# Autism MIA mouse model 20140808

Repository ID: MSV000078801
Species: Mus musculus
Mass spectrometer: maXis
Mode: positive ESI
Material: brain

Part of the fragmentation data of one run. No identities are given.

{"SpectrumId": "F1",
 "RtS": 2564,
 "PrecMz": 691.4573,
 "peaks": [[97.1001, 18], [178.1234, 14], [184.0753, 13], [191.1336, 17], [219.1505, 17], [251.1772, 16], [288.1890, 17], [315.9575, 14], [332.2044, 17], [341.2057, 17], [387.9149, 17], [400.2143, 13], [516.3254, 12], [523.3299, 12], [530.6838, 23], [533.8447, 13], [535.7485, 16], [549.3281, 16], [549.4781, 12], [552.5112, 12], [675.4155, 12], [691.4642, 100]]}

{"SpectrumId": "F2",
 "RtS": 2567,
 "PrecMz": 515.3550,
 "peaks": [[257.2072, 6], [260.1206, 15], [285.2028, 8], [300.0631, 11], [379.3044, 7], [381.2898, 10], [426.0131, 16], [507.8619, 6], [513.4059, 7], [513.4427, 11], [515.3536, 100]]}

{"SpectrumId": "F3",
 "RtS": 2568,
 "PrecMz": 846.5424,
 "peaks": [[146.9801, 100], [164.9606, 25], [184.0806, 25], [185.0793, 34], [388.2397, 39], [487.2857, 25], [487.3576, 27], [517.2789, 27], [554.4335, 27], [597.5170, 26], [640.5601, 28], [647.5392, 33], [728.5235, 58], [780.5802, 27], [782.5525, 26], [785.5447, 29], [787.4636, 57], [797.5316, 32], [811.9548, 29], [830.5594, 28], [831.5531, 27], [846.5430, 67]]}

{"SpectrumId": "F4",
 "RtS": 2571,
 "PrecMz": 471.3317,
 "peaks": [[254.0493, 27], [350.2482, 19], [371.7506, 8], [396.3362, 15], [444.6597, 13], [468.1109, 48], [468.8039, 25], [469.0952, 38], [469.2388, 15], [469.3034, 15], [469.3379, 32], [469.3726, 23], [469.6740, 7], [471.3297, 100]]}

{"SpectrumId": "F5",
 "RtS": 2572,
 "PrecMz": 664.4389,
 "peaks": [[184.0722, 50], [207.1466, 23], [228.8239, 42], [246.1343, 50], [265.1593, 37], [293.2224, 43], [311.2869, 27], [405.6651, 52], [423.3516, 29], [430.1210, 23], [450.2534, 24], [481.3196, 29], [573.3945, 31], [594.2360, 24], [654.3353, 20], [661.2968, 22], [661.4604, 24], [661.9360, 34], [662.3966, 32], [662.4340, 27], [662.8368, 24], [664.4435, 100]]}

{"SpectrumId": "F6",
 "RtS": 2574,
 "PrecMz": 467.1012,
 "peaks": [[141.8385, 4], [177.1236, 30], [280.2631, 23], [294.1528, 10], [312.3228, 19], [401.1243, 24], [428.2385, 25], [464.5421, 12], [465.2452, 33], [465.3010, 20], [465.3868, 47], [467.1014, 100]]}

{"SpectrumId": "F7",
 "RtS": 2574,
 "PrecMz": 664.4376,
 "peaks": [[138.1308, 79], [146.9830, 74], [184.0737, 53], [191.1302, 72], [200.1774, 57], [239.2390, 75], [305.0005, 49], [311.2904, 74], [312.9310, 85], [379.2252, 91], [476.9498, 57], [476.9802, 53], [518.8297, 64], [600.3934, 70], [620.3975, 75], [633.4918, 72], [661.4656, 51], [662.4107, 72], [662.4832, 57], [662.5452, 74], [662.6219, 57], [662.8165, 100]]}

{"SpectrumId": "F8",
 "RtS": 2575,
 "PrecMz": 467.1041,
 "peaks": [[184.0680, 80], [276.1433, 58], [362.0145, 69], [382.1692, 62], [425.3170, 60], [448.4022, 82], [453.4311, 53], [461.2086, 91], [463.7230, 93], [464.2884, 82], [464.7555, 42], [465.2357, 36], [465.3087, 49], [465.3895, 100]]}

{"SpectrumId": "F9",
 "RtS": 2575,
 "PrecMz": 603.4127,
 "peaks": [[287.3339, 9], [459.3358, 14], [495.3091, 13], [515.3876, 12], [557.5487, 8], [600.4297, 10], [601.2794, 9], [601.3671, 17], [601.4044, 20], [601.4601, 10], [603.4047, 100]]}

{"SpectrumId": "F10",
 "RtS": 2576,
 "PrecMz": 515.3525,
 "peaks": [[75.9638, 2], [88.9527, 18], [181.1824, 15], [295.1838, 15], [379.2795, 10], [400.9970, 14], [457.3446, 12], [460.3603, 18], [478.7017, 9], [487.4205, 6], [490.9080, 5], [512.2473, 13], [513.3415, 10], [513.3879, 15], [513.5127, 5], [513.5443, 4], [515.3557, 100]]}

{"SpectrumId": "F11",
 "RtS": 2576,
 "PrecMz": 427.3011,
 "peaks": [[125.0331, 17], [149.0539, 10], [238.1056, 4], [281.7366, 18], [311.2766, 16], [324.2835, 27], [325.2812, 22], [344.1235, 19], [376.2650, 20], [425.3374, 23], [425.3877, 7], [427.3065, 100]]}

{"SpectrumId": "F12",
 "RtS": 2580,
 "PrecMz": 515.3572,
 "peaks": [[158.9685, 17], [266.1458, 10], [302.8180, 6], [370.1548, 20], [379.2792, 20], [386.2251, 18], [394.1435, 12], [394.2304, 10], [423.7628, 15], [454.5399, 17], [458.4059, 14], [460.3109, 11], [469.3696, 11], [475.4245, 11], [512.3799, 12], [513.3525, 10], [513.4156, 7], [515.3574, 100]]}

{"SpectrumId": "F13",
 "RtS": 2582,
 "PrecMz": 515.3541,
 "peaks": [[104.1055, 62], [158.9583, 62], [375.9034, 40], [379.2935, 100], [393.3183, 31], [402.8917, 88], [494.4092, 100], [510.1670, 67], [513.3473, 88], [513.3955, 69]]}

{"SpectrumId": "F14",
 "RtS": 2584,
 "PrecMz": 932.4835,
 "peaks": [[146.9765, 26], [147.9907, 27], [158.9635, 25], [252.1616, 25], [286.9887, 46], [340.3470, 24], [466.2773, 24], [545.4332, 23], [546.4382, 29], [587.3707, 26], [652.5999, 23], [669.4664, 52], [728.5323, 42], [729.5336, 49], [730.5151, 23], [732.9626, 24], [796.5049, 100], [797.4911, 51], [797.5247, 52], [798.5136, 25], [824.5093, 25], [917.5346, 28]]}

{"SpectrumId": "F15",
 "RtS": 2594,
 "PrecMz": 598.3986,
 "peaks": [[506.2888, 92], [517.3326, 97], [547.3388, 100], [562.3455, 81], [595.4011, 73], [596.3767, 92], [596.5759, 89], [596.8770, 30]]}

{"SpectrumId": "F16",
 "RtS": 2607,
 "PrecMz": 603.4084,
 "peaks": [[133.0807, 23], [182.9692, 23], [184.0682, 16], [193.8391, 7], [259.1164, 5], [357.9969, 20], [472.2882, 24], [493.3071, 30], [503.0088, 20], [517.5891, 10], [518.3720, 13], [537.3351, 25], [557.3945, 14], [595.6228, 10], [596.1616, 18], [599.3947, 28], [599.4336, 13], [599.7793, 10], [599.9059, 21], [601.2411, 22], [601.4402, 16], [603.3999, 100]]}

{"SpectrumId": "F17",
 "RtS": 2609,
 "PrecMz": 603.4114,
 "peaks": [[239.2390, 19], [343.1943, 22], [412.8738, 29], [412.9748, 6], [420.1908, 34], [517.3768, 16], [536.4784, 16], [539.3423, 19], [548.6224, 29], [557.3948, 15], [557.4511, 22], [561.3640, 19], [599.3754, 15], [599.9062, 24], [600.1887, 30], [600.3994, 17], [601.4559, 22], [601.5730, 8], [601.8461, 13], [603.4040, 100]]}

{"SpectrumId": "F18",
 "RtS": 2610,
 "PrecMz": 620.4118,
 "peaks": [[193.1341, 15], [264.3023, 14], [290.1832, 22], [303.1908, 15], [489.3499, 12], [584.8654, 9], [585.3608, 8], [587.3928, 13], [601.6274, 9], [612.7597, 8], [617.4320, 11], [618.3394, 12], [618.4304, 14], [618.4670, 12], [618.7350, 4], [620.4109, 100]]}

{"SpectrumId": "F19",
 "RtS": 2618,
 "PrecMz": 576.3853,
 "peaks": [[184.0771, 11], [197.2154, 7], [205.1973, 6], [334.2297, 9], [385.1585, 6], [447.2936, 6], [462.3348, 8], [493.5167, 8], [513.2484, 6], [517.3107, 8], [524.1807, 6], [573.4282, 18], [574.3301, 7], [574.3715, 10], [574.4214, 13], [574.5187, 6], [576.3864, 100]]}

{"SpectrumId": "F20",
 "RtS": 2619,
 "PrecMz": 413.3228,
 "peaks": [[116.0534, 7], [196.9697, 15], [361.2072, 5], [376.3162, 12], [411.2607, 10], [411.3010, 10], [413.3177, 100]]}

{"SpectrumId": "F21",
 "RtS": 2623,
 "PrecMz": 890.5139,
 "peaks": [[146.9749, 18], [184.0719, 19], [237.2114, 19], [282.2786, 22], [549.4822, 55], [571.4664, 19], [572.4832, 36], [693.5091, 27], [695.4489, 26], [722.4809, 19], [728.5171, 18], [754.5252, 100], [755.5346, 39], [755.5459, 47], [817.5579, 19], [822.5239, 33], [823.5401, 21], [824.5262, 26], [858.5699, 20], [860.0563, 19], [888.5825, 18], [888.6904, 18]]}

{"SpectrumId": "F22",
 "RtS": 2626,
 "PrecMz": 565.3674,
 "peaks": [[126.0605, 9], [262.2474, 10], [265.2701, 9], [301.1208, 8], [302.1292, 9], [336.1661, 15], [336.2281, 8], [396.7326, 14], [435.3256, 14], [437.3110, 8], [491.2835, 9], [499.3733, 9], [533.6142, 13], [547.3666, 9], [547.5165, 10], [560.9933, 9], [562.3270, 11], [562.3779, 8], [562.8269, 10], [563.1996, 8], [563.4261, 11], [565.3646, 100]]}

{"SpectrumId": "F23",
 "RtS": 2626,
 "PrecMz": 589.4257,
 "peaks": [[133.0994, 14], [283.7131, 14], [419.2223, 12], [549.4905, 7], [554.3473, 16], [586.5247, 15], [587.2537, 12], [587.3549, 11], [587.4096, 13], [587.5236, 20], [589.4178, 100]]}

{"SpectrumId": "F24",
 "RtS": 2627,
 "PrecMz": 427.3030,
 "peaks": [[57.8975, 12], [95.0864, 76], [184.0795, 31], [278.2766, 43], [293.2095, 73], [324.2712, 65], [351.2950, 39], [377.1610, 82], [384.3546, 84], [385.2439, 55], [388.1414, 49], [425.3755, 100]]}

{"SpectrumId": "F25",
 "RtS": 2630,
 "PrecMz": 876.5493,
 "peaks": [[100.0059, 20], [146.9831, 26], [250.1700, 16], [283.0343, 19], [405.2787, 14], [440.9958, 17], [491.2539, 16], [545.4952, 15], [571.4854, 15], [572.3646, 15], [691.3432, 16], [693.4955, 85], [693.5471, 22], [694.4952, 45], [695.4830, 24], [728.5229, 18], [754.5453, 16], [817.4749, 23], [818.4642, 21], [823.5164, 18], [874.5709, 18], [876.5457, 100]]}

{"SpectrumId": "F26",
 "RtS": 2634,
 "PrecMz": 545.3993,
 "peaks": [[120.0435, 5], [121.1090, 7], [123.0071, 6], [131.0609, 6], [134.0462, 6], [141.0866, 6], [142.0864, 8], [149.0752, 8], [150.0730, 9], [151.0710, 7], [195.1707, 5], [219.1353, 10], [242.9660, 7], [261.1176, 7], [337.3007, 6], [413.3151, 14], [413.3778, 6], [414.3213, 20], [415.3104, 7], [525.3635, 10], [543.0949, 7], [545.3972, 100]]}

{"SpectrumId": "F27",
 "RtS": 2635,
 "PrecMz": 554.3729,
 "peaks": [[482.2632, 28], [550.2454, 15], [551.3467, 9], [551.4121, 31], [551.6176, 21], [551.6970, 38], [552.4180, 25], [552.6149, 40], [554.3702, 100]]}

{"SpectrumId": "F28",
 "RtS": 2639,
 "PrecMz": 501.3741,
 "peaks": [[217.0033, 7], [285.2118, 9], [303.1388, 10], [309.8644, 4], [397.2748, 6], [448.8962, 3], [454.1270, 6], [461.2525, 8], [463.2619, 7], [495.4743, 9], [499.3418, 6], [499.7859, 3], [501.3756, 100]]}

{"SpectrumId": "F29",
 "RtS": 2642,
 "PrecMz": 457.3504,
 "peaks": [[179.9372, 11], [242.9998, 13], [403.6652, 10], [430.2819, 9], [435.0923, 8], [436.9691, 2], [438.1046, 12], [450.4012, 4], [451.6976, 8], [453.6776, 9], [455.2800, 4], [455.3776, 11], [457.3489, 100]]}

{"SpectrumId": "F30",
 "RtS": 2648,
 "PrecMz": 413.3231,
 "peaks": [[208.7528, 5], [261.1343, 6], [265.2603, 2], [292.1718, 9], [295.2662, 9], [296.2100, 4], [297.2821, 5], [317.0075, 8], [335.0404, 8], [337.8817, 6], [403.1747, 3], [411.2238, 3], [413.3220, 100]]}

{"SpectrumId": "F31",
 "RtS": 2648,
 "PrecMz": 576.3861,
 "peaks": [[133.0833, 10], [191.1883, 14], [540.8222, 13], [544.5233, 7], [571.6163, 10], [573.3889, 32], [574.3961, 11], [574.4294, 15], [574.4628, 10], [574.7059, 4], [576.3870, 100]]}

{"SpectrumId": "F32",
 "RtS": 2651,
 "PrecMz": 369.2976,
 "peaks": [[109.1020, 56], [137.1440, 74], [147.1084, 60], [147.8086, 49], [149.1266, 100], [196.1717, 72], [205.2222, 76], [229.2000, 72], [250.8800, 46], [257.2187, 56], [283.2671, 51], [324.3313, 65], [347.1805, 44], [364.9570, 44], [365.3332, 24], [367.2817, 31], [367.3378, 49]]}

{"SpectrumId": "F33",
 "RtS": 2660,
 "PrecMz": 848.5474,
 "peaks": [[133.0978, 33], [146.9865, 34], [184.0727, 100], [297.8669, 40], [441.2308, 31], [571.3770, 32], [575.5005, 40], [649.5135, 31], [673.5433, 30], [721.4835, 38], [723.4785, 32], [727.0494, 38], [754.5568, 59], [755.5801, 34], [781.6716, 29], [789.4921, 30], [791.5875, 30], [796.5098, 30], [800.5080, 34], [823.5298, 36], [836.5802, 52], [846.0275, 30]]}

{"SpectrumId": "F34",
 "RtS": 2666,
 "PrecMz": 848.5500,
 "peaks": [[146.9818, 48], [184.0797, 100], [193.1959, 57], [256.1721, 43], [302.1890, 46], [415.2798, 57], [422.9492, 63], [431.1717, 58], [541.3054, 48], [597.4733, 82], [630.4562, 55], [665.5236, 66], [724.5306, 45], [754.5135, 45], [780.5403, 87], [781.5836, 46], [802.2575, 49], [841.8845, 49], [845.0723, 49], [845.6340, 59], [846.5557, 83], [848.5554, 68]]}

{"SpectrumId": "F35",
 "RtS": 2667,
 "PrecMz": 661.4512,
 "peaks": [[135.1102, 53], [184.0721, 60], [421.2661, 38], [496.3270, 78], [523.4857, 35], [524.4552, 57], [530.2499, 40], [599.3158, 48], [606.8996, 48], [616.8007, 35], [618.8123, 27], [626.4036, 68], [658.6138, 32], [659.3846, 43], [659.4612, 100]]}

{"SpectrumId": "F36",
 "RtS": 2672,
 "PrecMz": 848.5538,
 "peaks": [[162.9589, 64], [184.0719, 75], [184.1035, 84], [185.0788, 69], [241.1497, 60], [461.3420, 55], [485.4688, 63], [490.2209, 55], [513.2197, 55], [575.4965, 59], [576.4987, 55], [649.5123, 100], [675.5010, 55], [675.5372, 64], [676.5765, 67], [721.4714, 86], [789.4662, 99], [832.5934, 74], [837.6041, 60], [840.5820, 55], [844.6047, 88], [846.6497, 82]]}

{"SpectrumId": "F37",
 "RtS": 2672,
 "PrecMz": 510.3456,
 "peaks": [[336.1217, 18], [336.7600, 34], [441.2820, 10], [507.1698, 20], [507.2817, 24], [507.3335, 27], [508.2585, 33], [508.2899, 22], [508.3392, 14], [510.3437, 100]]}

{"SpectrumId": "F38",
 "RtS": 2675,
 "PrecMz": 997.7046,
 "peaks": [[111.1012, 27], [571.4694, 34], [572.4791, 23], [596.3773, 23], [617.4755, 20], [726.0920, 18], [728.5106, 16], [752.5189, 17], [754.5203, 54], [754.5291, 18], [755.0525, 21], [755.5242, 22], [756.5502, 25], [770.5004, 17], [796.7786, 16], [800.5136, 19], [832.5724, 20], [835.7369, 17], [856.5742, 19], [857.5667, 18], [857.6249, 21], [997.7019, 100]]}

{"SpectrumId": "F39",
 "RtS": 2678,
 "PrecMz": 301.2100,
 "peaks": [[109.0087, 16], [183.1712, 15], [212.2364, 35], [299.1498, 19], [299.2392, 8], [301.2138, 100]]}

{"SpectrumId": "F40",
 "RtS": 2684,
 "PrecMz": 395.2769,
 "peaks": [[157.1711, 4], [173.1484, 28], [210.0801, 26], [265.2774, 21], [299.0480, 28], [375.2145, 17], [379.3162, 26], [380.3044, 22], [393.1995, 50], [393.2995, 20], [395.2754, 100]]}

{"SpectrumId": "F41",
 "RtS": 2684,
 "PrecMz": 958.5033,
 "peaks": [[146.9875, 30], [352.2322, 24], [492.3212, 25], [536.8913, 29], [549.4939, 29], [572.5076, 25], [649.5054, 27], [669.4764, 25], [695.4571, 36], [695.5272, 26], [696.4681, 25], [696.5765, 24], [701.6344, 26], [754.5403, 100], [755.5335, 57], [756.5396, 45], [762.4813, 28], [810.5067, 27], [812.5290, 25], [822.5379, 44], [823.5259, 56], [955.6836, 27]]}

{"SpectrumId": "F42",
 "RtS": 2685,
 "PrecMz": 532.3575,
 "peaks": [[176.9891, 27], [186.9178, 17], [247.1217, 31], [470.8043, 26], [476.9900, 12], [480.2614, 33], [516.2163, 19], [518.4460, 16], [518.5185, 17], [527.4175, 31], [529.2961, 20], [529.3843, 65], [530.3661, 27], [530.4136, 29], [530.5411, 31], [532.3621, 100]]}

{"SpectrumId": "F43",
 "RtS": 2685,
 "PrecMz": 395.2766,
 "peaks": [[164.1009, 4], [187.1517, 10], [339.1807, 4], [393.3614, 20], [395.2780, 100]]}

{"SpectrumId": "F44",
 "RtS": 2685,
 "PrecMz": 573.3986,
 "peaks": [[52.0379, 3], [242.1734, 17], [306.0613, 3], [385.2714, 18], [388.1885, 20], [439.7095, 11], [439.7429, 8], [463.6693, 23], [528.3998, 21], [570.3146, 7], [570.4761, 17], [570.8561, 23], [571.3979, 21], [571.5072, 21], [573.4011, 100]]}

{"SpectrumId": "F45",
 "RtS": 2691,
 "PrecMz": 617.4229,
 "peaks": [[152.1138, 21], [233.1397, 12], [571.4399, 11], [572.4338, 9], [613.3308, 11], [614.2324, 8], [614.3162, 11], [614.8880, 20], [615.1888, 7], [615.4813, 8], [615.6058, 12], [617.4257, 100]]}

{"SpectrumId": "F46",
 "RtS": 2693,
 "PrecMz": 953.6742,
 "peaks": [[146.9880, 19], [348.2006, 15], [462.1969, 16], [496.3068, 14], [526.3304, 14], [571.4717, 23], [673.5803, 15], [695.4489, 18], [728.5253, 15], [764.4888, 16], [780.5328, 14], [809.2073, 23], [822.5089, 19], [822.5270, 19], [823.5723, 23], [832.5638, 15], [842.6074, 17], [853.5984, 16], [949.5103, 15], [949.7198, 18], [950.5289, 16], [953.6680, 100]]}

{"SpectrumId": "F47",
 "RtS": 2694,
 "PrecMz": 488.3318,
 "peaks": [[195.0375, 27], [212.7771, 27], [366.1631, 48], [421.2992, 45], [427.3059, 47], [444.3039, 47], [447.3647, 26], [483.1724, 37], [485.3472, 100], [485.3867, 36], [486.3565, 76]]}

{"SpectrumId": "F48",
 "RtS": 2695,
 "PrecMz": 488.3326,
 "peaks": [[169.8437, 4], [273.1200, 24], [381.0566, 19], [409.1828, 21], [410.3138, 35], [422.9811, 11], [485.3358, 18], [485.3755, 21], [486.3515, 23], [488.3340, 100]]}

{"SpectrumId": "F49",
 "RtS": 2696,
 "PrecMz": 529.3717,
 "peaks": [[215.1829, 16], [283.2783, 17], [311.1759, 16], [313.2419, 18], [319.1041, 19], [372.2848, 28], [385.2681, 18], [414.2383, 28], [455.3243, 28], [458.3333, 16], [460.4174, 19], [516.3979, 11], [527.3408, 26], [529.3746, 100]]}

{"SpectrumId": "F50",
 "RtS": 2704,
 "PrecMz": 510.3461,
 "peaks": [[338.3243, 11], [443.7341, 5], [482.2593, 26], [499.5067, 8], [502.2302, 8], [507.2067, 14], [507.3034, 26], [507.3452, 15], [507.8428, 14], [508.3448, 14], [510.3420, 100]]}

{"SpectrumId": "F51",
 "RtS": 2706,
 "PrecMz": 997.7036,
 "peaks": [[103.0796, 28], [157.1188, 16], [368.7485, 17], [449.2942, 16], [571.4946, 14], [572.4871, 24], [721.4634, 18], [755.3652, 19], [755.5278, 19], [760.5441, 15], [783.5834, 15], [803.5245, 14], [812.5118, 19], [823.5508, 30], [834.5665, 15], [834.6449, 17], [848.4971, 19], [857.5571, 14], [865.5766, 17], [869.4597, 19], [936.1501, 22], [997.7155, 100]]}

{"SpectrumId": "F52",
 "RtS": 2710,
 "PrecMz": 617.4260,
 "peaks": [[164.1216, 17], [191.1338, 16], [359.1848, 11], [467.3255, 30], [505.2660, 14], [513.0597, 12], [549.3751, 21], [579.8959, 17], [587.5875, 14], [605.4642, 13], [614.3724, 14], [614.4393, 12], [615.3667, 18], [615.4326, 12], [617.4229, 100]]}

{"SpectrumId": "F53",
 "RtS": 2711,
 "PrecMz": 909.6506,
 "peaks": [[117.0711, 19], [146.9823, 59], [164.9940, 17], [206.1471, 16], [284.0186, 18], [442.1280, 19], [472.2906, 17], [484.3279, 20], [549.6175, 16], [571.4700, 25], [572.4782, 25], [683.4862, 18], [695.4695, 49], [696.4561, 25], [709.2443, 16], [754.5360, 87], [755.5423, 35], [756.5482, 15], [782.8038, 16], [907.5065, 17], [907.6370, 18], [909.6505, 100]]}

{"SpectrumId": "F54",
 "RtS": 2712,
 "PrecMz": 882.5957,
 "peaks": [[146.9761, 100], [184.0849, 30], [265.1841, 33], [283.0287, 32], [293.1821, 29], [304.2236, 32], [341.2490, 25], [397.2950, 35], [449.2674, 27], [570.3095, 27], [605.5898, 27], [631.5275, 27], [651.5267, 32], [675.5950, 29], [699.5115, 49], [701.5529, 38], [745.8127, 36], [800.5091, 34], [812.5328, 30], [825.5662, 28], [880.5139, 28], [880.5511, 26]]}

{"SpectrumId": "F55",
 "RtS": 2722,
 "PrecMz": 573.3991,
 "peaks": [[186.2278, 8], [273.2507, 5], [329.0220, 3], [349.1996, 11], [374.3392, 14], [389.1761, 11], [414.8728, 11], [469.4500, 14], [531.2508, 14], [568.0038, 8], [570.2714, 14], [570.3996, 16], [570.4423, 10], [571.1645, 20], [571.3071, 12], [571.4015, 17], [573.3962, 100]]}

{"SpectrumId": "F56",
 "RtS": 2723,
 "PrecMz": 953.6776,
 "peaks": [[237.1651, 27], [549.4955, 22], [571.4696, 18], [693.1260, 18], [695.4624, 20], [732.5686, 15], [754.5399, 50], [755.5406, 28], [756.5744, 18], [757.5295, 15], [768.5590, 15], [769.5350, 15], [780.5401, 15], [781.5738, 15], [821.6614, 16], [856.5599, 15], [862.5004, 18], [884.6038, 18], [887.5812, 22], [946.8990, 18], [949.5381, 18], [953.6746, 100]]}

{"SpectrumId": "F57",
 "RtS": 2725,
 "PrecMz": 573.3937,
 "peaks": [[313.1851, 15], [389.2942, 18], [439.3303, 36], [443.3657, 17], [465.3279, 26], [527.3765, 59], [553.4318, 19], [569.4746, 8], [570.3243, 21], [570.4430, 21], [571.4171, 54], [571.4699, 20], [571.5168, 20], [571.8116, 16], [573.3971, 100]]}

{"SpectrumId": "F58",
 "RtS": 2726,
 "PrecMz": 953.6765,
 "peaks": [[184.0691, 22], [303.9779, 17], [321.0284, 17], [383.2993, 21], [418.5146, 30], [549.4890, 25], [559.4595, 20], [571.4887, 31], [695.4787, 16], [695.5311, 15], [742.6351, 16], [749.5385, 24], [752.5520, 22], [754.5281, 41], [756.5339, 18], [765.4916, 25], [820.5391, 19], [822.5210, 32], [833.6404, 17], [892.6121, 21], [950.5925, 17], [953.6733, 100]]}

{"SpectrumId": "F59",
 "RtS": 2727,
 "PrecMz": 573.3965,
 "peaks": [[228.1753, 28], [259.1396, 15], [317.1494, 15], [566.2760, 15], [567.3033, 12], [569.3179, 14], [570.3337, 21], [570.4002, 21], [570.4382, 14], [570.8420, 23], [571.4013, 14], [573.4008, 100]]}

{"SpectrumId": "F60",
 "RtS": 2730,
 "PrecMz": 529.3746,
 "peaks": [[133.0375, 21], [227.2001, 29], [333.1869, 29], [385.2714, 25], [388.2983, 29], [430.0520, 18], [446.3181, 26], [451.1284, 28], [483.3298, 20], [526.1874, 28], [526.2902, 29], [526.3769, 25], [527.4176, 35], [529.3721, 100]]}

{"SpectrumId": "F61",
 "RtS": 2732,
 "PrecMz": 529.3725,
 "peaks": [[190.1532, 12], [261.1376, 12], [352.2983, 12], [370.2037, 6], [387.2684, 6], [389.3176, 14], [484.3838, 8], [523.5885, 3], [526.2856, 9], [526.3905, 7], [527.2942, 8], [527.4083, 10], [529.3693, 100]]}

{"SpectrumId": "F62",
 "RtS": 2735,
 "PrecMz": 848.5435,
 "peaks": [[146.9789, 46], [170.0304, 28], [184.0785, 31], [247.1879, 20], [305.9750, 22], [440.2193, 19], [460.7974, 22], [476.3224, 22], [575.5029, 18], [576.4982, 28], [577.5214, 19], [597.4791, 43], [597.5978, 18], [605.9733, 24], [657.3836, 24], [665.5201, 21], [713.5031, 21], [721.4714, 34], [722.4860, 33], [780.5568, 38], [781.5489, 30], [848.5430, 100]]}

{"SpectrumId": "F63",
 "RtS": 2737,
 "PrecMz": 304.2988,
 "peaks": [[177.8134, 9], [212.2403, 40], [218.1543, 6], [260.1371, 9], [304.2983, 100]]}
